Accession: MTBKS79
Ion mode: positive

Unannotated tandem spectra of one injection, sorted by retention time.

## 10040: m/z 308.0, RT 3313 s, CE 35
175.1:8 180.1:3 202.0:31 208.1:6 209.1:10 244.0:89 245.2:13 265.9:59 280.0:100

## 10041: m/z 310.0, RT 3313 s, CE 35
175.0:4 177.0:5 202.0:9 203.9:17 208.1:4 209.1:6 244.0:29 245.2:11 246.1:52 247.1:8 268.0:55 280.9:6 281.9:100

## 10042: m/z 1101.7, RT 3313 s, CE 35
339.2:5 485.3:19 486.2:6 504.2:5 607.3:8 647.2:26 665.3:100 891.4:9 892.5:6 970.4:4 988.6:4 1043.4:16 1083.6:32

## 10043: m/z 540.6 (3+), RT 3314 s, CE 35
195.3:40 307.5:12 391.1:94 440.0:19 441.3:34 446.6:26 452.2:33 480.2:30 482.8:94 489.7:22 512.4:63 523.4:94 625.6:21 728.0:100

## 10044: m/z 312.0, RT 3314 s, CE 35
177.0:6 179.1:4 182.1:3 204.0:19 206.0:8 209.1:5 210.1:7 211.1:7 245.0:4 246.1:60 247.1:14 248.0:35 249.1:6 269.9:62 283.1:13 284.0:100

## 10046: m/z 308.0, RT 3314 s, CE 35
175.0:9 202.1:30 208.0:8 209.2:8 244.1:95 245.1:12 265.9:58 280.0:100

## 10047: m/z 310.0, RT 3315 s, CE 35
177.1:5 202.1:8 204.0:17 208.1:5 209.0:6 240.0:4 244.1:26 245.1:9 246.1:56 247.2:8 267.9:55 281.9:100

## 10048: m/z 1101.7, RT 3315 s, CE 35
339.2:5 485.4:18 486.3:5 504.3:4 514.1:3 536.3:4 607.2:12 637.3:3 647.4:29 665.3:100 891.5:6 892.3:6 988.4:4 1043.5:18 1083.6:23

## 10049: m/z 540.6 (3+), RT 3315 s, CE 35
315.0:10 379.0:36 427.3:29 453.2:26 490.4:83 491.3:31 495.0:24 495.9:66 505.0:50 522.7:32 579.3:100 680.0:39 698.1:24 794.0:17 831.2:15

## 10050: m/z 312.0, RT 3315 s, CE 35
177.1:7 204.0:21 206.1:11 208.1:3 209.1:4 210.1:7 211.2:6 245.2:6 246.0:69 247.1:16 248.0:36 249.0:4 269.1:6 269.9:61 283.2:17 284.0:100

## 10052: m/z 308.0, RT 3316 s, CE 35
175.1:8 180.2:3 202.1:29 208.2:7 209.2:9 244.1:84 245.1:12 266.1:53 280.0:100

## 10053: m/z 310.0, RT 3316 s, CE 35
177.1:6 202.1:9 204.1:18 208.1:5 209.1:5 210.1:3 211.2:3 244.1:29 245.2:9 246.1:55 247.1:7 267.9:56 282.0:100

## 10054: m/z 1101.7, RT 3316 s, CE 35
339.3:4 391.4:3 485.3:19 486.3:9 504.2:5 514.3:3 598.4:3 607.3:11 632.2:4 647.2:30 665.2:100 745.5:4 891.4:8 892.3:6 970.6:6 988.5:4 1043.5:15 1073.5:4 1083.7:31

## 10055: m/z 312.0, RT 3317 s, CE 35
177.1:6 182.2:3 203.9:17 206.1:10 209.2:3 210.0:6 211.1:7 242.0:4 245.2:6 246.1:61 247.1:14 248.1:31 249.1:4 269.0:4 270.0:53 283.2:20 284.0:100

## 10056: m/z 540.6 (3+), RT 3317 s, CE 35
245.2:9 314.9:8 379.1:16 405.1:3 418.7:10 431.4:13 438.4:12 445.5:8 458.6:35 467.0:55 471.4:22 472.1:22 484.1:33 496.2:69 516.5:24 519.6:100 522.2:5 525.6:43 642.5:24 1059.9:13

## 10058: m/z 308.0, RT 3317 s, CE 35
175.1:8 180.0:3 202.0:24 208.2:8 209.1:9 244.0:80 245.1:10 265.9:50 280.0:100

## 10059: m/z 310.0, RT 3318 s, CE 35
175.1:3 177.1:5 202.1:9 203.9:19 208.2:5 209.1:5 210.1:4 211.2:3 240.1:4 244.1:27 245.2:10 246.1:55 247.1:8 267.9:52 282.0:100

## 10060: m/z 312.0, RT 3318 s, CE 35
177.1:6 204.0:19 206.1:10 210.1:5 211.1:7 245.2:6 246.1:55 247.2:16 248.1:30 249.1:4 270.0:57 283.3:20 284.0:100

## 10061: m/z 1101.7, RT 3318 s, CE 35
339.2:4 485.3:16 486.3:9 504.2:5 607.3:8 632.3:3 647.3:24 665.2:100 745.4:4 834.4:3 891.4:5 892.4:6 970.5:6 988.5:5 1043.4:19 1083.6:28

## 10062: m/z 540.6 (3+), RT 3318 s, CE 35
208.3:17 243.2:5 363.1:25 379.1:12 435.2:8 439.8:13 458.3:7 489.7:14 491.6:28 505.9:100 519.1:9 524.9:54 603.0:50 690.3:34 736.2:43 746.2:22 807.5:7 812.4:12 825.9:54 1136.9:6

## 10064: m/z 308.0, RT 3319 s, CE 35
175.0:8 202.1:28 208.1:6 209.1:8 238.0:3 244.0:84 245.2:13 265.9:51 280.1:100

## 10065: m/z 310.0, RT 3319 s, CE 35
175.1:4 177.1:6 202.1:10 204.0:17 208.1:4 209.2:7 210.2:3 244.0:26 245.2:8 246.0:55 247.0:8 268.0:55 282.0:100

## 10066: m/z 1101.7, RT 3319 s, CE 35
339.0:4 485.3:11 486.1:6 514.3:5 598.5:3 607.4:8 632.3:4 647.4:24 665.3:100 730.3:3 834.3:5 891.3:5 892.4:10 970.4:4 1043.5:9 1083.6:30

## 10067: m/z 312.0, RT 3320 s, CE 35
177.0:7 179.1:4 203.9:23 206.1:9 209.2:5 210.2:6 211.1:5 227.1:3 242.1:3 245.2:6 246.1:59 247.1:18 248.1:29 249.0:4 268.9:3 270.0:53 282.1:3 283.3:19 284.0:100

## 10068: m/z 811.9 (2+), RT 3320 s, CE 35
666.3:8 666.9:6 680.3:39 681.0:18 722.7:8 723.7:7 728.2:6 737.0:100 737.9:9 788.6:20 793.4:5 794.1:4 802.2:6 1065.5:4 1066.5:7 1164.5:7 1165.6:15 1166.6:5 1222.6:6 1223.6:3

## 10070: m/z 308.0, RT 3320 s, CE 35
175.1:8 180.2:3 202.0:28 208.1:8 209.1:8 244.1:86 245.1:13 265.9:56 280.1:100

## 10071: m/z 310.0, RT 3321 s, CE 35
177.0:6 202.0:7 204.0:16 208.1:4 209.1:5 210.1:3 211.1:3 244.0:27 245.2:9 246.1:48 247.2:8 267.9:52 282.0:100

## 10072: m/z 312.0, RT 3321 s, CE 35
177.1:5 204.0:16 205.1:4 206.0:9 209.1:3 210.1:6 211.1:7 245.2:6 246.1:58 247.1:15 248.1:31 249.1:3 269.2:7 270.0:52 283.2:22 284.0:100

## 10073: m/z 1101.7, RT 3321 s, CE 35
339.2:5 372.2:4 485.3:18 486.3:9 504.4:3 514.3:3 598.3:3 607.3:10 632.4:4 647.4:29 665.3:100 891.5:7 892.5:6 970.4:5 988.4:4 1043.3:15 1073.5:3 1083.5:31

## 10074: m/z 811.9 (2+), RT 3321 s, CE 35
666.3:12 667.1:5 680.3:49 681.1:17 723.2:17 727.8:3 728.6:5 736.9:100 737.5:31 788.4:15 789.0:10 793.7:10 794.5:4 802.3:5 995.5:4 1065.5:4 1066.5:8 1164.7:9 1165.6:18 1166.6:7 1222.6:8 1223.6:3
